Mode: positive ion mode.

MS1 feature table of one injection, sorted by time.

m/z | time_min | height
101.965 | 0.05 | 8.1e0
297.091 | 0.08 | 7.1e0
100.508 | 0.08 | 5.1e0
143.959 | 0.09 | 1.7e1
146.940 | 0.09 | 6.1e0
102.013 | 0.11 | 8.5e0
156.963 | 0.11 | 5.1e0
143.963 | 0.12 | 2.0e1
111.026 | 0.12 | 9.1e0
118.941 | 0.12 | 9.1e0
142.962 | 0.14 | 1.2e1
195.917 | 0.16 | 6.1e0
102.093 | 0.19 | 8.1e0
159.976 | 0.19 | 8.1e0
115.960 | 0.19 | 7.1e0
453.789 | 0.19 | 4.1e0
131.946 | 0.19 | 2.0e0
129.968 | 0.20 | 3.0e0
130.015 | 0.21 | 6.1e0
186.962 | 0.22 | 2.2e1
117.937 | 0.22 | 1.2e1
139.020 | 0.24 | 3.0e0
111.031 | 0.25 | 6.1e0
114.967 | 0.25 | 1.0e1
149.963 | 0.25 | 4.1e0
149.043 | 0.26 | 3.0e0
139.025 | 0.27 | 3.0e0
101.963 | 0.27 | 3.0e0
142.967 | 0.28 | 9.2e0
303.888 | 0.28 | 7.1e0
137.972 | 0.29 | 6.1e0
146.933 | 0.30 | 3.0e0
135.941 | 0.30 | 9.3e0
107.956 | 0.30 | 8.1e0
139.025 | 0.31 | 3.0e0
143.962 | 0.32 | 1.7e1
111.021 | 0.32 | 3.0e0
156.965 | 0.33 | 7.1e0
100.935 | 0.33 | 5.1e0
235.867 | 0.33 | 2.0e0
140.992 | 0.35 | 5.1e0
135.946 | 0.37 | 1.2e1
139.971 | 0.37 | 1.2e1
282.057 | 0.38 | 3.0e0
453.784 | 0.39 | 6.1e0
131.933 | 0.39 | 3.0e0
143.962 | 0.41 | 1.7e1
111.031 | 0.43 | 9.1e0
131.974 | 0.43 | 5.1e0
128.954 | 0.44 | 3.9e1
145.932 | 0.44 | 2.1e1
112.958 | 0.44 | 1.3e1
102.011 | 0.44 | 5.4e0
154.969 | 0.45 | 4.1e0
158.005 | 0.47 | 1.1e1
149.948 | 0.47 | 4.1e0
186.962 | 0.48 | 3.0e1
117.941 | 0.48 | 1.5e1
163.937 | 0.48 | 6.1e0
114.977 | 0.49 | 8.1e0
453.761 | 0.49 | 4.3e0
100.929 | 0.49 | 3.0e0
262.860 | 0.51 | 5.1e0
100.936 | 0.51 | 3.8e0
135.952 | 0.52 | 8.1e0
130.967 | 0.53 | 3.7e1
143.959 | 0.55 | 1.7e1
142.961 | 0.55 | 1.3e1
281.051 | 0.55 | 7.1e0
139.020 | 0.55 | 4.1e0
111.973 | 0.58 | 5.1e0
102.095 | 0.58 | 5.1e0
182.996 | 0.58 | 4.1e0
143.964 | 0.60 | 1.8e1
101.970 | 0.60 | 6.1e0
135.949 | 0.64 | 9.1e0
107.950 | 0.64 | 5.1e0
158.011 | 0.67 | 6.1e0
152.038 | 0.70 | 3.3e1
582.896 | 0.70 | 3.2e1
116.988 | 0.70 | 2.6e1
115.990 | 0.70 | 2.3e1
697.870 | 0.70 | 1.7e1
186.963 | 0.70 | 1.6e1
797.807 | 0.70 | 1.1e1
300.910 | 0.71 | 3.5e1
481.860 | 0.71 | 2.8e1
256.947 | 0.71 | 2.5e1
784.814 | 0.71 | 2.4e1
714.813 | 0.72 | 2.0e1
267.933 | 0.72 | 1.9e1
484.864 | 0.72 | 1.2e1
101.027 | 0.73 | 8.5e0
149.956 | 0.74 | 2.8e1
105.969 | 0.74 | 1.2e1
1244.422 | 0.79 | 3.9e1
1022.536 | 0.79 | 2.9e1
336.953 | 0.82 | 3.1e1
598.152 | 0.86 | 1.1e1
203.055 | 0.87 | 3.8e1
351.071 | 0.92 | 3.1e1
883.770 | 0.94 | 3.8e1
462.180 | 0.94 | 3.7e1
133.063 | 0.94 | 2.9e1
143.035 | 0.94 | 1.9e1
1228.393 | 0.94 | 1.3e1
364.075 | 0.95 | 3.7e1
1080.283 | 0.95 | 3.5e1
115.042 | 0.95 | 3.4e1
106.048 | 0.95 | 1.5e1
475.170 | 0.96 | 2.9e1
697.229 | 0.96 | 2.6e1
354.111 | 0.96 | 3.5e1
120.067 | 0.96 | 1.5e1
414.052 | 0.97 | 3.4e1
133.060 | 0.97 | 2.5e1
805.189 | 0.98 | 3.8e1
1201.248 | 0.98 | 3.1e1
486.046 | 0.98 | 1.9e1
839.145 | 0.98 | 1.5e1
499.124 | 0.99 | 2.2e1
519.017 | 0.99 | 1.6e1
497.008 | 1.00 | 1.0e1
174.893 | 1.01 | 6.1e0
533.086 | 1.01 | 2.3e1
141.960 | 1.01 | 1.2e1
912.043 | 1.01 | 8.1e0
881.074 | 1.01 | 6.1e0
495.023 | 1.02 | 3.9e1
247.041 | 1.02 | 3.1e1
286.927 | 1.03 | 6.1e0
467.913 | 1.03 | 4.1e0
476.164 | 1.05 | 2.0e1
276.129 | 1.06 | 1.9e1
496.026 | 1.06 | 1.2e1
264.021 | 1.07 | 1.8e1
113.964 | 1.07 | 1.4e1
104.072 | 1.07 | 1.3e1
143.950 | 1.07 | 6.1e0
157.015 | 1.08 | 2.4e1
189.042 | 1.08 | 2.0e1
110.008 | 1.08 | 6.1e0
139.039 | 1.09 | 1.7e1
161.048 | 1.10 | 5.1e0
322.979 | 1.11 | 2.6e1
129.015 | 1.11 | 8.9e0
159.945 | 1.11 | 7.1e0
363.003 | 1.12 | 2.9e1
109.026 | 1.12 | 5.7e0
348.073 | 1.12 | 3.8e1
205.958 | 1.13 | 2.6e1
361.999 | 1.13 | 2.0e1
139.042 | 1.14 | 2.1e1
145.050 | 1.14 | 1.0e1
115.040 | 1.16 | 1.6e1
102.058 | 1.16 | 9.1e0
365.113 | 1.17 | 2.3e1
143.035 | 1.17 | 1.2e1
106.048 | 1.17 | 5.1e0
265.019 | 1.18 | 8.1e0
134.050 | 1.18 | 1.3e1
516.137 | 1.19 | 3.0e0
115.966 | 1.19 | 3.0e0
396.033 | 1.21 | 2.7e1
487.048 | 1.21 | 7.1e0
114.980 | 1.21 | 5.7e0
113.966 | 1.22 | 2.6e1
158.962 | 1.22 | 2.2e1
514.133 | 1.22 | 1.8e1
544.103 | 1.24 | 3.0e0
229.037 | 1.24 | 3.0e0
275.992 | 1.25 | 2.1e1
174.080 | 1.25 | 1.4e1
345.979 | 1.27 | 5.1e0
131.042 | 1.27 | 4.1e0
460.212 | 1.29 | 3.0e1
260.971 | 1.29 | 8.3e0
136.064 | 1.29 | 2.6e1
101.025 | 1.29 | 1.7e1
171.037 | 1.29 | 7.2e0
119.094 | 1.29 | 6.9e0
130.051 | 1.30 | 3.1e1
263.015 | 1.30 | 2.4e1
157.014 | 1.31 | 2.5e1
152.063 | 1.31 | 2.1e1
130.971 | 1.31 | 1.9e1
113.964 | 1.32 | 1.8e1
124.042 | 1.33 | 1.7e1
166.999 | 1.33 | 1.0e1
128.955 | 1.34 | 2.8e1
113.024 | 1.34 | 8.6e0
134.052 | 1.34 | 8.1e0
203.059 | 1.34 | 7.1e0
247.039 | 1.35 | 8.1e0
464.996 | 1.35 | 6.6e0
439.007 | 1.36 | 6.1e0
149.954 | 1.36 | 5.1e0
570.066 | 1.39 | 2.0e0
197.972 | 1.39 | 2.0e0
147.087 | 1.40 | 1.3e1
101.024 | 1.40 | 5.1e0
110.006 | 1.40 | 3.0e0
148.059 | 1.40 | 1.6e1
114.975 | 1.41 | 1.0e1
135.941 | 1.41 | 2.0e0
383.082 | 1.42 | 6.8e0
191.014 | 1.42 | 6.7e0
145.020 | 1.42 | 4.9e0
269.979 | 1.43 | 1.0e1
135.024 | 1.43 | 5.1e0
104.057 | 1.44 | 2.1e1
487.026 | 1.45 | 4.1e0
211.951 | 1.45 | 4.1e0
224.081 | 1.46 | 5.7e0
141.022 | 1.47 | 3.1e1
125.027 | 1.47 | 2.9e1
694.908 | 1.47 | 1.0e1
544.134 | 1.48 | 3.3e1
231.104 | 1.48 | 2.6e1
130.052 | 1.48 | 2.3e1
148.065 | 1.48 | 1.9e1
297.077 | 1.48 | 1.0e1
215.019 | 1.49 | 2.9e1
415.108 | 1.49 | 1.4e1
147.031 | 1.50 | 3.6e1
335.944 | 1.50 | 2.3e1
451.996 | 1.50 | 1.8e1
112.017 | 1.50 | 4.2e0
159.961 | 1.50 | 3.0e0
261.055 | 1.51 | 1.5e1
189.040 | 1.51 | 1.0e1
278.575 | 1.51 | 9.1e0
408.013 | 1.51 | 8.1e0
201.960 | 1.51 | 3.3e1
332.141 | 1.52 | 2.1e1
154.967 | 1.52 | 4.9e0
229.158 | 1.53 | 3.7e1
346.127 | 1.53 | 2.0e1
114.978 | 1.53 | 5.1e0
514.136 | 1.54 | 8.1e0
361.003 | 1.55 | 6.1e0
223.067 | 1.55 | 3.0e0
360.151 | 1.56 | 9.1e0
147.075 | 1.56 | 6.1e0
182.978 | 1.56 | 5.1e0
102.093 | 1.56 | 7.1e0
382.076 | 1.56 | 3.0e0
101.969 | 1.56 | 3.0e0
128.953 | 1.57 | 2.4e1
686.070 | 1.57 | 3.0e0
113.968 | 1.59 | 2.9e1
186.957 | 1.59 | 1.4e1
261.064 | 1.59 | 8.9e0
140.965 | 1.59 | 5.1e0
171.087 | 1.59 | 2.0e0
111.015 | 1.60 | 1.0e1
195.918 | 1.60 | 3.0e0
211.964 | 1.61 | 1.5e1
148.062 | 1.61 | 1.0e1
206.006 | 1.61 | 5.1e0
187.104 | 1.61 | 4.1e0
156.976 | 1.61 | 3.0e0
211.065 | 1.62 | 6.1e0
120.069 | 1.62 | 6.1e0
517.118 | 1.62 | 2.0e0
396.035 | 1.65 | 5.1e0
100.505 | 1.65 | 2.0e0
155.004 | 1.67 | 4.1e0
189.047 | 1.68 | 7.1e0
143.982 | 1.69 | 7.5e0
306.975 | 1.69 | 4.1e0
128.956 | 1.71 | 2.9e1
114.970 | 1.71 | 1.1e1
104.114 | 1.72 | 1.0e1
332.132 | 1.73 | 9.1e0
106.057 | 1.73 | 3.0e0
102.092 | 1.73 | 6.2e0
113.970 | 1.74 | 2.1e1
135.946 | 1.74 | 5.6e0
115.050 | 1.74 | 5.1e0
101.967 | 1.74 | 3.0e0
158.007 | 1.75 | 9.1e0
161.047 | 1.75 | 4.1e0
514.130 | 1.76 | 1.7e1
568.161 | 1.77 | 3.0e0
114.967 | 1.78 | 1.0e1
154.963 | 1.78 | 4.1e0
143.959 | 1.80 | 1.5e1
107.950 | 1.80 | 4.1e0
106.048 | 1.80 | 4.1e0
643.184 | 1.81 | 2.8e1
131.048 | 1.81 | 5.1e0
322.586 | 1.82 | 2.9e1
343.094 | 1.82 | 5.1e0
131.970 | 1.82 | 4.4e0
113.964 | 1.83 | 2.2e1
156.970 | 1.83 | 6.1e0
139.019 | 1.83 | 5.1e0
276.953 | 1.84 | 5.1e0
316.148 | 1.84 | 4.1e0
145.927 | 1.85 | 7.4e0
102.095 | 1.85 | 7.1e0
130.050 | 1.86 | 3.2e1
143.953 | 1.87 | 8.1e0
156.970 | 1.87 | 6.1e0
130.006 | 1.87 | 5.1e0
394.997 | 1.87 | 4.1e0
388.912 | 1.87 | 2.0e0
485.130 | 1.88 | 1.4e1
524.209 | 1.88 | 1.2e1
205.123 | 1.88 | 9.1e0
346.054 | 1.89 | 3.0e1
308.574 | 1.89 | 7.1e0
115.967 | 1.89 | 7.1e0
549.229 | 1.90 | 7.1e0
241.157 | 1.91 | 3.8e1
247.134 | 1.91 | 2.3e1
375.653 | 1.91 | 4.1e0
246.984 | 1.91 | 3.0e0
170.045 | 1.93 | 2.2e1
169.017 | 1.94 | 2.6e1
438.035 | 1.94 | 2.0e0
143.960 | 1.95 | 1.0e1
130.048 | 1.95 | 6.1e0
242.162 | 1.97 | 7.1e0
175.062 | 1.97 | 3.0e0
113.967 | 2.00 | 3.5e1
102.090 | 2.00 | 5.1e0
186.955 | 2.00 | 1.7e1
158.001 | 2.00 | 7.1e0
116.071 | 2.03 | 2.1e1
111.027 | 2.04 | 8.2e0
114.975 | 2.04 | 8.1e0
112.015 | 2.04 | 6.1e0
127.043 | 2.05 | 6.1e0
132.972 | 2.05 | 4.1e0
143.963 | 2.06 | 1.0e1
128.954 | 2.07 | 2.9e1
145.928 | 2.08 | 1.1e1
158.006 | 2.09 | 1.0e1
115.969 | 2.10 | 7.1e0
126.963 | 2.10 | 4.1e0
313.908 | 2.11 | 3.0e0
186.959 | 2.12 | 1.8e1
307.077 | 2.12 | 9.1e0
297.078 | 2.12 | 4.1e0
120.080 | 2.15 | 5.1e0
149.959 | 2.15 | 4.1e0
338.094 | 2.16 | 5.1e0
111.020 | 2.17 | 9.1e0
128.957 | 2.18 | 3.0e1
182.996 | 2.18 | 5.1e0
102.014 | 2.19 | 5.8e0
172.007 | 2.19 | 5.1e0
130.970 | 2.20 | 3.7e1
117.935 | 2.21 | 6.1e0
130.052 | 2.21 | 5.1e0
145.931 | 2.22 | 1.2e1
132.105 | 2.22 | 9.1e0
141.009 | 2.23 | 5.1e0
143.965 | 2.24 | 7.5e0
171.998 | 2.24 | 6.1e0
133.062 | 2.24 | 2.0e0
112.957 | 2.26 | 1.0e1
306.049 | 2.26 | 9.1e0
114.980 | 2.26 | 7.5e0
156.968 | 2.27 | 6.1e0
159.968 | 2.28 | 7.1e0
178.069 | 2.28 | 3.0e0
246.147 | 2.28 | 2.0e0
166.088 | 2.29 | 9.1e0
538.125 | 2.30 | 1.9e1
181.071 | 2.30 | 1.1e1
310.151 | 2.31 | 1.1e1
140.049 | 2.31 | 9.1e0
100.514 | 2.33 | 8.1e0
130.008 | 2.34 | 9.1e0
186.958 | 2.35 | 1.8e1
297.095 | 2.35 | 6.1e0
139.009 | 2.35 | 3.0e0
128.954 | 2.36 | 3.8e1
197.913 | 2.36 | 4.1e0
156.962 | 2.37 | 6.1e0
149.949 | 2.37 | 4.1e0
143.040 | 2.38 | 3.0e0
111.022 | 2.39 | 1.2e1
208.942 | 2.39 | 5.1e0
130.968 | 2.40 | 3.5e1
186.955 | 2.40 | 1.9e1
137.983 | 2.40 | 3.0e0
137.075 | 2.42 | 4.1e0
121.088 | 2.43 | 1.7e1
115.967 | 2.43 | 9.1e0
179.052 | 2.43 | 8.1e0
461.140 | 2.45 | 2.0e0
111.982 | 2.46 | 9.3e0
110.016 | 2.46 | 6.2e0
149.959 | 2.46 | 5.1e0
112.964 | 2.48 | 1.2e1
143.956 | 2.48 | 7.3e0
